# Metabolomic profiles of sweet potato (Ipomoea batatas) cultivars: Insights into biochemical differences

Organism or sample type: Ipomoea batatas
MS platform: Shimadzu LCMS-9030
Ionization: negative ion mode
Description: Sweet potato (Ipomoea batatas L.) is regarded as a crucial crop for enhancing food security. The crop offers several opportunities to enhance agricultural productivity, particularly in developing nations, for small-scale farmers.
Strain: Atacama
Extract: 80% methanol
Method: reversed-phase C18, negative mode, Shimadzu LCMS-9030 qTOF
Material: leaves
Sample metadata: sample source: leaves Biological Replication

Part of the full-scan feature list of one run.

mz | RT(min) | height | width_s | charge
717.337 | 6.33 | 1.1e3 | 2 | 2
721.087 | 6.33 | 1.1e3 | 4 | -
723.765 | 6.33 | 1.1e3 | 1 | -
723.287 | 6.33 | 4.3e3 | 6 | -
397.043 | 6.34 | 2.3e3 | 2 | -
795.302 | 6.34 | 1.8e3 | 13 | -
715.142 | 6.34 | 1.3e3 | 3 | -
718.108 | 6.34 | 1.3e3 | 2 | -
715.945 | 6.34 | 1.1e3 | 1 | -
677.157 | 6.34 | 1.4e3 | 1 | -
715.070 | 6.34 | 1.3e3 | 2 | -
716.303 | 6.35 | 1.4e3 | 3 | -
712.244 | 6.35 | 1.3e3 | 1 | -
717.189 | 6.35 | 1.1e3 | 5 | -
809.317 | 6.35 | 3.0e3 | 10 | -
722.436 | 6.35 | 2.7e3 | 6 | -
711.425 | 6.35 | 1.2e3 | 3 | -
721.855 | 6.36 | 1.4e3 | 3 | -
575.031 | 6.36 | 1.1e3 | 2 | -
578.424 | 6.36 | 3.3e3 | 2 | -
579.216 | 6.36 | 2.9e3 | 14 | -
675.215 | 6.36 | 2.0e3 | 1 | -
576.913 | 6.37 | 1.7e3 | 1 | -
574.192 | 6.37 | 1.1e3 | 2 | -
575.096 | 6.37 | 1.1e3 | 2 | -
579.476 | 6.37 | 2.4e3 | 12 | -
724.258 | 6.37 | 2.1e3 | 2 | -
575.957 | 6.37 | 1.6e3 | 2 | -
574.659 | 6.37 | 1.4e3 | 2 | -
576.670 | 6.37 | 1.1e3 | 2 | -
594.168 | 6.37 | 1.1e3 | 1 | -
572.801 | 6.37 | 1.1e3 | 2 | -
575.882 | 6.37 | 1.5e3 | 1 | -
574.509 | 6.37 | 1.5e3 | 3 | -
576.889 | 6.37 | 1.2e3 | 2 | -
675.438 | 6.37 | 1.1e3 | 3 | -
297.153 | 6.38 | 4.3e3 | 12 | -
574.897 | 6.38 | 2.2e3 | 1 | 2
575.164 | 6.38 | 2.1e3 | 4 | 2
574.440 | 6.38 | 1.6e3 | 2 | -
576.024 | 6.38 | 1.3e3 | 1 | -
573.119 | 6.38 | 1.3e3 | 1 | 2
800.226 | 6.38 | 1.2e3 | 6 | -
576.944 | 6.38 | 2.8e3 | 3 | -
576.195 | 6.38 | 1.6e3 | 1 | -
582.671 | 6.38 | 1.4e3 | 10 | 3
574.375 | 6.38 | 1.3e3 | 3 | 2
718.140 | 6.38 | 1.3e3 | 6 | -
581.213 | 6.38 | 1.1e3 | 5 | -
578.589 | 6.39 | 3.4e3 | 12 | -
576.976 | 6.39 | 2.0e3 | 2 | -
580.512 | 6.39 | 2.0e3 | 13 | -
579.740 | 6.39 | 1.7e3 | 11 | -
676.193 | 6.39 | 1.4e3 | 7 | -
575.510 | 6.39 | 1.4e3 | 3 | -
580.927 | 6.39 | 2.1e3 | 13 | -
574.816 | 6.39 | 1.7e3 | 2 | -
675.455 | 6.39 | 1.6e3 | 2 | -
580.583 | 6.39 | 1.6e3 | 5 | -
593.348 | 6.39 | 1.4e3 | 3 | -
576.816 | 6.40 | 1.8e3 | 2 | -
579.624 | 6.40 | 1.5e3 | 9 | -
576.753 | 6.40 | 1.4e3 | 2 | -
594.988 | 6.40 | 1.3e3 | 3 | -
575.479 | 6.40 | 1.2e3 | 2 | -
581.588 | 6.40 | 1.2e3 | 13 | 1
574.076 | 6.40 | 1.1e3 | 2 | -
582.040 | 6.40 | 1.1e3 | 13 | 1
574.472 | 6.40 | 1.1e3 | 5 | -
579.849 | 6.40 | 3.7e3 | 2 | -
593.785 | 6.40 | 1.8e3 | 9 | -
581.975 | 6.40 | 1.3e3 | 12 | -
574.286 | 6.40 | 1.1e3 | 4 | -
593.129 | 6.40 | 2.9e3 | 2 | -
575.045 | 6.40 | 1.7e3 | 2 | -
576.657 | 6.40 | 1.5e3 | 1 | -
579.186 | 6.41 | 4.3e3 | 6 | -
578.506 | 6.41 | 3.8e3 | 11 | -
579.391 | 6.41 | 2.7e3 | 14 | -
576.256 | 6.41 | 2.2e3 | 4 | 3
593.885 | 6.41 | 2.1e3 | 2 | -
574.753 | 6.41 | 1.9e3 | 1 | -
576.163 | 6.41 | 1.6e3 | 1 | -
593.718 | 6.41 | 1.2e3 | 2 | -
573.242 | 6.41 | 1.2e3 | 4 | -
298.157 | 6.41 | 1.2e3 | 10 | -
573.282 | 6.41 | 1.1e3 | 3 | -
722.201 | 6.41 | 1.7e3 | 3 | -
574.340 | 6.41 | 1.7e3 | 1 | 3
575.572 | 6.41 | 1.6e3 | 2 | -
581.123 | 6.41 | 1.3e3 | 13 | -
675.254 | 6.41 | 1.2e3 | 2 | -
573.470 | 6.41 | 1.1e3 | 1 | -
724.212 | 6.42 | 2.6e3 | 5 | -
594.068 | 6.42 | 1.9e3 | 1 | -
574.962 | 6.42 | 1.4e3 | 5 | -
719.201 | 6.42 | 1.3e3 | 8 | -
578.761 | 6.42 | 4.0e3 | 10 | 1
580.953 | 6.42 | 1.5e3 | 9 | -
576.856 | 6.42 | 1.5e3 | 5 | -
574.447 | 6.42 | 1.5e3 | 3 | -
581.553 | 6.42 | 1.4e3 | 13 | -
722.008 | 6.42 | 1.4e3 | 2 | -
582.072 | 6.42 | 1.1e3 | 14 | -
594.816 | 6.42 | 1.1e3 | 9 | -
575.500 | 6.42 | 1.0e3 | 2 | -
578.647 | 6.42 | 3.3e3 | 6 | -
580.003 | 6.42 | 3.0e3 | 13 | -
580.062 | 6.42 | 2.7e3 | 12 | 3
579.574 | 6.42 | 2.1e3 | 8 | -
576.706 | 6.42 | 1.3e3 | 4 | -
575.362 | 6.42 | 1.2e3 | 2 | -
722.168 | 6.42 | 1.1e3 | 1 | -
405.277 | 6.42 | 1.1e3 | 7 | -
579.419 | 6.43 | 2.7e3 | 8 | -
572.962 | 6.43 | 2.2e3 | 5 | -
722.315 | 6.43 | 2.1e3 | 2 | -
576.913 | 6.43 | 2.0e3 | 3 | -
718.197 | 6.43 | 1.6e3 | 8 | -
581.093 | 6.43 | 1.5e3 | 11 | -
581.061 | 6.43 | 1.5e3 | 13 | -
819.185 | 6.43 | 1.5e3 | 5 | -
721.924 | 6.43 | 1.4e3 | 2 | -
574.807 | 6.43 | 1.4e3 | 2 | -
574.636 | 6.43 | 1.3e3 | 4 | -
582.007 | 6.43 | 1.0e3 | 14 | 2
578.619 | 6.43 | 4.2e3 | 12 | -
579.973 | 6.43 | 3.4e3 | 12 | -
578.673 | 6.43 | 2.2e3 | 9 | -
574.723 | 6.43 | 1.7e3 | 4 | 1
573.046 | 6.43 | 1.4e3 | 1 | -
594.961 | 6.43 | 1.4e3 | 6 | -
576.489 | 6.43 | 1.4e3 | 2 | -
593.854 | 6.43 | 1.3e3 | 3 | -
594.038 | 6.43 | 1.2e3 | 4 | -
579.356 | 6.44 | 3.8e3 | 12 | -
677.196 | 6.44 | 3.5e3 | 5 | 1
576.459 | 6.44 | 1.5e3 | 2 | -
576.169 | 6.44 | 1.4e3 | 2 | -
574.837 | 6.44 | 1.3e3 | 2 | -
573.127 | 6.44 | 1.3e3 | 5 | -
594.900 | 6.44 | 1.3e3 | 3 | -
595.983 | 6.44 | 1.1e3 | 2 | -
579.509 | 6.44 | 2.4e3 | 12 | -
575.330 | 6.44 | 2.2e3 | 1 | -
714.247 | 6.44 | 1.6e3 | 19 | -
574.622 | 6.44 | 1.6e3 | 5 | -
575.558 | 6.44 | 1.3e3 | 2 | -
578.534 | 6.44 | 4.2e3 | 11 | -
579.801 | 6.44 | 3.0e3 | 7 | -
582.170 | 6.44 | 2.0e3 | 14 | -
574.348 | 6.44 | 1.8e3 | 3 | 3
576.885 | 6.44 | 1.6e3 | 2 | -
574.531 | 6.44 | 1.5e3 | 3 | -
575.477 | 6.44 | 1.3e3 | 3 | -
576.607 | 6.44 | 1.2e3 | 2 | -
729.248 | 6.44 | 1.1e3 | 7 | -
820.188 | 6.44 | 1.1e3 | 5 | 1
579.941 | 6.45 | 4.3e3 | 10 | -
579.911 | 6.45 | 4.1e3 | 8 | -
579.443 | 6.45 | 3.6e3 | 10 | -
693.200 | 6.45 | 3.0e3 | 7 | 1
578.477 | 6.45 | 2.8e3 | 12 | -
574.776 | 6.45 | 2.6e3 | 1 | -
576.832 | 6.45 | 2.3e3 | 2 | -
576.044 | 6.45 | 1.5e3 | 1 | -
573.000 | 6.45 | 1.4e3 | 4 | -
698.370 | 6.45 | 1.3e3 | 8 | -
573.213 | 6.45 | 1.2e3 | 3 | 2
576.343 | 6.45 | 1.1e3 | 5 | -
595.017 | 6.45 | 1.1e3 | 2 | -
595.475 | 6.45 | 1.0e3 | 4 | 1
575.766 | 6.45 | 1.4e3 | 1 | -
575.672 | 6.45 | 1.2e3 | 5 | -
595.426 | 6.45 | 1.2e3 | 8 | -
574.010 | 6.45 | 1.1e3 | 2 | -
575.610 | 6.45 | 1.8e3 | 4 | -
576.689 | 6.45 | 1.8e3 | 3 | -
573.817 | 6.45 | 1.5e3 | 2 | 2
594.098 | 6.45 | 1.4e3 | 2 | -
573.614 | 6.45 | 1.3e3 | 3 | -
574.368 | 6.45 | 1.2e3 | 2 | 3
595.156 | 6.45 | 1.1e3 | 5 | -
580.320 | 6.45 | 1.1e3 | 12 | -
580.975 | 6.46 | 4.0e3 | 3 | -
580.475 | 6.46 | 2.7e3 | 11 | -
579.542 | 6.46 | 2.0e3 | 13 | -
575.914 | 6.46 | 1.9e3 | 6 | -
574.854 | 6.46 | 1.6e3 | 1 | -
574.411 | 6.46 | 1.3e3 | 3 | -
579.839 | 6.46 | 3.9e3 | 7 | -
580.031 | 6.46 | 3.1e3 | 11 | -
312.205 | 6.46 | 2.1e3 | 7 | -
575.076 | 6.46 | 1.7e3 | 2 | -
579.706 | 6.46 | 1.5e3 | 9 | -
647.260 | 6.47 | 4.2e3 | 19 | -
594.395 | 6.47 | 2.2e3 | 3 | -
574.582 | 6.47 | 1.8e3 | 4 | -
575.704 | 6.47 | 1.6e3 | 1 | -
594.848 | 6.47 | 1.3e3 | 9 | 2
